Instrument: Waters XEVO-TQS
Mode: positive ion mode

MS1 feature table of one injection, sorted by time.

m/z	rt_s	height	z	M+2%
59.267	297	1.1e7	-	-
139.770	297	1.1e7	-	-
83.284	297	1.0e7	-	-
163.464	297	9.7e6	-	-
138.681	297	9.3e6	-	-
122.030	297	9.2e6	-	-
85.333	297	9.0e6	-	-
161.992	297	9.0e6	-	-
84.757	297	9.0e6	-	-
103.266	297	8.8e6	-	-
130.676	297	8.7e6	-	-
124.912	297	8.4e6	-	-
161.735	297	8.4e6	-	-
138.553	299	1.5e7	-	-
56.321	299	1.3e7	-	-
83.220	299	1.3e7	-	-
73.998	299	1.2e7	-	-
74.062	299	1.2e7	-	-
162.184	299	1.1e7	-	-
118.188	299	1.0e7	-	-
191.898	299	1.0e7	-	-
82.772	299	1.0e7	-	-
160.327	299	1.0e7	-	-
162.568	299	1.0e7	-	-
110.503	299	9.8e6	-	-
83.668	299	9.5e6	-	-
87.831	299	9.5e6	-	-
174.031	299	9.3e6	-	-
149.055	299	9.2e6	-	-
115.178	299	9.2e6	-	-
116.394	299	9.1e6	-	-
177.489	299	8.9e6	-	-
149.120	299	8.8e6	-	-
197.149	299	8.8e6	-	-
138.745	299	8.7e6	-	-
88.087	299	8.4e6	-	-
142.908	299	8.2e6	-	-
100.320	301	1.1e7	-	-
142.972	301	9.6e6	-	-
159.110	301	8.9e6	-	-
197.213	305	6.4e6	-	-
283.212	307	7.1e6	-	-
218.921	307	6.7e6	-	-
56.001	315	1.7e7	-	-
111.527	315	1.6e7	-	-
87.511	315	1.4e7	-	-
56.321	315	1.3e7	-	-
112.232	315	1.2e7	-	-
128.562	315	1.1e7	-	-
161.927	315	1.0e7	-	-
100.256	315	1.0e7	-	-
85.333	315	9.5e6	-	-
116.074	315	9.5e6	-	-
174.287	315	8.8e6	-	-
60.548	317	2.2e7	-	-
59.459	317	1.4e7	-	-
133.365	317	1.3e7	-	-
73.934	317	1.3e7	-	-
145.597	317	1.3e7	-	-
121.326	317	1.3e7	-	-
55.616	317	1.2e7	-	-
161.607	317	1.2e7	-	-
59.395	317	1.1e7	-	-
133.430	317	1.1e7	-	-
112.168	317	1.0e7	-	-
161.799	317	9.9e6	-	-
116.394	317	9.5e6	-	-
137.400	317	9.3e6	-	-
129.715	317	9.2e6	-	-
147.326	317	9.2e6	-	-
111.783	317	9.0e6	-	-
159.238	317	8.9e6	-	-
130.484	317	8.7e6	-	-
138.617	317	8.6e6	-	-
88.279	317	8.6e6	-	-
219.241	317	8.6e6	-	-
138.489	319	2.2e7	-	-
61.381	319	1.7e7	-	-
97.438	319	1.3e7	-	-
145.533	319	1.3e7	-	-
118.060	319	1.1e7	-	-
177.489	319	1.1e7	-	-
116.330	319	1.1e7	-	-
279.690	319	1.0e7	-	-
148.991	319	1.0e7	-	-
144.252	319	1.0e7	-	-
170.829	319	9.8e6	-	-
71.884	319	9.8e6	-	-
102.049	319	9.5e6	-	-
74.254	319	9.4e6	-	-
109.222	319	9.2e6	-	-
119.340	319	9.0e6	-	-
102.241	319	8.9e6	-	-
143.996	319	8.7e6	-	-
142.075	319	8.5e6	-	-
135.095	319	8.4e6	-	-
174.351	319	8.3e6	-	-
60.420	321	2.0e7	-	-
59.523	321	2.0e7	-	-
55.937	321	1.7e7	-	-
56.129	321	1.4e7	-	-
138.553	321	1.4e7	-	-
126.257	321	1.3e7	-	-
83.220	321	1.3e7	-	-
125.937	321	1.2e7	-	-
119.404	321	1.2e7	-	-
85.141	321	1.2e7	-	-
85.205	321	1.2e7	-	-
99.935	321	1.1e7	-	-
139.001	321	1.1e7	-	-
125.040	321	1.1e7	-	-
84.373	321	1.1e7	-	-
161.671	321	1.1e7	-	-
179.538	321	1.0e7	-	-
99.999	321	1.0e7	-	-
158.405	321	1.0e7	-	-
146.110	321	1.0e7	-	-
101.985	321	9.9e6	-	-
127.218	321	9.8e6	-	-
116.266	321	9.8e6	-	-
141.243	321	9.7e6	-	-
127.153	321	9.6e6	-	-
149.055	321	9.0e6	-	-
160.262	321	8.7e6	-	-
88.023	321	8.6e6	-	-
114.089	321	8.6e6	-	-
162.312	321	8.5e6	-	-
100.320	323	1.0e7	-	-
219.113	323	1.0e7	-	-
112.680	323	9.0e6	-	-
111.847	323	8.5e6	-	-
283.212	327	9.5e6	-	-
221.034	327	6.0e6	-	-
219.049	329	1.1e7	-	-
218.921	329	8.1e6	-	-
301.013	331	6.8e6	-	-
142.011	331	6.7e6	-	-
282.764	331	6.7e6	-	-
61.381	337	1.7e7	-	-
55.937	337	1.6e7	-	-
120.557	337	1.6e7	-	-
131.380	337	1.3e7	-	-
97.438	337	1.3e7	-	-
98.398	337	1.2e7	-	-
142.139	337	1.1e7	-	-
58.947	337	1.0e7	-	-
171.277	337	1.0e7	-	-
219.177	337	9.8e6	-	-
82.708	337	9.2e6	-	-
158.982	337	8.9e6	-	-
101.921	337	8.5e6	-	-
59.523	340	1.9e7	-	-
60.420	340	1.9e7	-	-
279.690	340	1.6e7	-	-
119.404	340	1.4e7	-	-
55.616	340	1.3e7	-	-
73.805	340	1.3e7	-	-
74.062	340	1.3e7	-	-
279.754	340	1.2e7	-	-
83.284	340	1.1e7	-	-
140.282	340	1.1e7	-	-
145.597	340	1.0e7	-	-
59.331	340	1.0e7	-	-
59.203	340	9.9e6	-	-
117.931	340	9.6e6	-	-
176.656	340	9.5e6	-	-
126.385	340	9.5e6	-	-
102.113	340	9.4e6	-	-
140.986	340	9.0e6	-	-
125.745	340	8.8e6	-	-
116.138	340	8.7e6	-	-
219.305	340	8.4e6	-	-
282.892	340	8.3e6	-	-
140.794	340	8.3e6	-	-
117.803	340	8.2e6	-	-
132.021	340	8.2e6	-	-
117.739	340	8.1e6	-	-
55.809	342	1.7e7	-	-
56.065	342	1.7e7	-	-
56.257	342	1.6e7	-	-
56.193	342	1.6e7	-	-
59.459	342	1.6e7	-	-
113.448	342	1.4e7	-	-
156.100	342	1.2e7	-	-
161.607	342	1.2e7	-	-
163.464	342	1.1e7	-	-
85.269	342	1.1e7	-	-
130.420	342	1.1e7	-	-
59.267	342	1.1e7	-	-
177.425	342	1.1e7	-	-
146.750	342	1.0e7	-	-
161.863	342	1.0e7	-	-
144.316	342	1.0e7	-	-
143.292	342	1.0e7	-	-
149.120	342	9.8e6	-	-
143.228	342	9.7e6	-	-
111.911	342	9.7e6	-	-
139.001	342	9.4e6	-	-
142.075	342	9.1e6	-	-
83.604	342	9.1e6	-	-
155.652	342	8.9e6	-	-
139.385	342	8.9e6	-	-
159.302	342	8.4e6	-	-
149.184	342	8.1e6	-	-
56.001	344	1.7e7	-	-
87.511	344	1.6e7	-	-
84.309	344	1.4e7	-	-
138.553	344	1.3e7	-	-
129.075	344	1.3e7	-	-
143.036	344	1.3e7	-	-
158.341	344	1.2e7	-	-
158.405	344	1.1e7	-	-
73.869	344	1.1e7	-	-
115.114	344	1.1e7	-	-
87.831	344	9.8e6	-	-
87.959	344	9.7e6	-	-
99.359	344	9.7e6	-	-
97.630	344	9.7e6	-	-
95.516	344	9.6e6	-	-
160.391	344	9.5e6	-	-
102.305	344	9.2e6	-	-
130.548	344	8.7e6	-	-
141.947	344	8.5e6	-	-
159.238	346	1.1e7	-	-
141.243	346	9.8e6	-	-
99.871	346	9.6e6	-	-
161.735	346	8.7e6	-	-
191.834	348	7.9e6	-	-
191.770	350	9.8e6	-	-
282.956	350	8.6e6	-	-
283.148	352	9.4e6	-	-
300.949	352	7.5e6	-	-
196.828	354	5.8e6	-	-
56.065	360	1.8e7	-	-
87.511	360	1.4e7	-	-
171.341	360	1.1e7	-	-
141.114	360	1.0e7	-	-
117.611	360	9.6e6	-	-
159.110	360	9.1e6	-	-
159.046	360	8.9e6	-	-
126.897	360	7.9e6	-	-
56.257	362	1.4e7	-	-
161.607	362	1.3e7	-	-
98.398	362	1.3e7	-	-
84.821	362	1.3e7	-	-
119.404	362	1.2e7	-	-
83.284	362	1.2e7	-	-
85.013	362	1.1e7	-	-
88.023	362	1.1e7	-	-
140.922	362	1.1e7	-	-
130.740	362	1.1e7	-	-
70.155	362	1.1e7	-	-
116.458	362	1.1e7	-	-
138.873	362	1.1e7	-	-
146.110	362	1.1e7	-	-
157.637	362	1.1e7	-	-
84.885	362	1.1e7	-	-
84.373	362	1.0e7	-	-
100.064	362	1.0e7	-	-
119.340	362	1.0e7	-	-
140.858	362	1.0e7	-	-
162.184	362	9.9e6	-	-
114.986	362	9.8e6	-	-
176.721	362	9.7e6	-	-
171.405	362	9.7e6	-	-
146.046	362	9.5e6	-	-
146.174	362	9.4e6	-	-
141.307	362	8.7e6	-	-
170.893	362	8.6e6	-	-
162.312	362	8.6e6	-	-
125.232	362	8.3e6	-	-
143.356	362	8.2e6	-	-
138.681	362	7.8e6	-	-
60.420	364	1.8e7	-	-
96.413	364	1.6e7	-	-
130.420	364	1.3e7	-	-
111.527	364	1.2e7	-	-
74.062	364	1.1e7	-	-
97.438	364	1.1e7	-	-
129.715	364	1.1e7	-	-
162.568	364	1.1e7	-	-
137.144	364	1.1e7	-	-
139.321	364	9.9e6	-	-
117.995	364	9.7e6	-	-
70.027	364	9.5e6	-	-
139.770	364	9.5e6	-	-
139.001	364	9.4e6	-	-
71.948	364	9.2e6	-	-
174.095	364	8.7e6	-	-
102.177	364	8.5e6	-	-
174.031	364	8.2e6	-	-
174.159	364	8.1e6	-	-
60.484	366	1.9e7	-	-
117.547	366	1.8e7	-	-
55.809	366	1.8e7	-	-
55.937	366	1.8e7	-	-
56.001	366	1.7e7	-	-
55.745	366	1.6e7	-	-
55.681	366	1.3e7	-	-
88.087	366	1.2e7	-	-
74.190	366	1.2e7	-	-
145.533	366	1.1e7	-	-
83.028	366	1.1e7	-	-
160.262	366	1.1e7	-	-
139.257	366	1.1e7	-	-
156.228	366	1.1e7	-	-
103.010	366	1.1e7	-	-
160.455	366	9.9e6	-	-
146.238	366	9.8e6	-	-
100.192	366	9.7e6	-	-
140.346	366	9.5e6	-	-
112.680	366	9.5e6	-	-
142.780	366	9.0e6	-	-
138.617	366	8.9e6	-	-
155.716	366	8.9e6	-	-
121.390	366	8.7e6	-	-
139.385	366	8.7e6	-	-
147.262	368	1.3e7	-	-
85.205	368	1.2e7	-	-
192.346	368	1.0e7	-	-
127.153	368	9.3e6	-	-
191.705	370	8.3e6	-	-
98.591	372	9.5e6	-	-
174.223	372	7.0e6	-	-
218.857	372	7.0e6	-	-
283.212	372	7.0e6	-	-
278.602	374	2.0e7	-	-
278.538	374	1.1e7	-	-
283.148	376	6.8e6	-	-
56.193	382	1.7e7	-	-
133.430	382	1.1e7	-	-
98.719	382	1.1e7	-	-
99.871	382	1.0e7	-	-
116.266	382	9.8e6	-	-
132.661	382	9.6e6	-	-
114.793	382	9.2e6	-	-
158.854	382	8.7e6	-	-
301.013	382	8.4e6	-	-
117.547	384	2.2e7	-	-
56.065	384	1.7e7	-	-
55.809	384	1.6e7	-	-
55.745	384	1.5e7	-	-
55.681	384	1.3e7	-	-
74.062	384	1.3e7	-	-
84.309	384	1.2e7	-	-
82.836	384	1.2e7	-	-
113.448	384	1.2e7	-	-
73.741	384	1.1e7	-	-
126.321	384	1.1e7	-	-
128.883	384	1.0e7	-	-
128.498	384	1.0e7	-	-
191.834	384	9.8e6	-	-
116.202	384	9.6e6	-	-
72.012	384	9.2e6	-	-
139.706	384	9.1e6	-	-
114.153	384	9.1e6	-	-
101.857	384	9.1e6	-	-
173.903	384	8.9e6	-	-
124.976	384	8.8e6	-	-
60.420	386	2.1e7	-	-
138.553	386	1.4e7	-	-
74.126	386	1.4e7	-	-
118.188	386	1.3e7	-	-
111.527	386	1.3e7	-	-
74.190	386	1.3e7	-	-
59.459	386	1.3e7	-	-
73.934	386	1.2e7	-	-
73.869	386	1.2e7	-	-
130.420	386	1.2e7	-	-
156.292	386	1.2e7	-	-
139.321	386	1.2e7	-	-
116.138	386	1.1e7	-	-
179.538	386	1.1e7	-	-
116.394	386	1.1e7	-	-
97.438	386	1.1e7	-	-
127.218	386	1.1e7	-	-
160.134	386	1.0e7	-	-
117.867	386	1.0e7	-	-
139.642	386	1.0e7	-	-
126.833	386	1.0e7	-	-
161.607	386	1.0e7	-	-
159.942	386	1.0e7	-	-
83.348	386	1.0e7	-	-
144.252	386	9.8e6	-	-
141.050	386	9.8e6	-	-
118.316	386	9.7e6	-	-
146.750	386	9.6e6	-	-
103.138	386	9.6e6	-	-
138.745	386	9.6e6	-	-
137.400	386	9.5e6	-	-
159.174	386	9.5e6	-	-
139.385	386	9.4e6	-	-
144.188	386	9.4e6	-	-
101.921	386	9.3e6	-	-
88.215	386	9.3e6	-	-
141.243	386	8.9e6	-	-
159.302	386	8.9e6	-	-
138.617	386	8.8e6	-	-
125.232	386	8.7e6	-	-
110.503	386	8.5e6	-	-
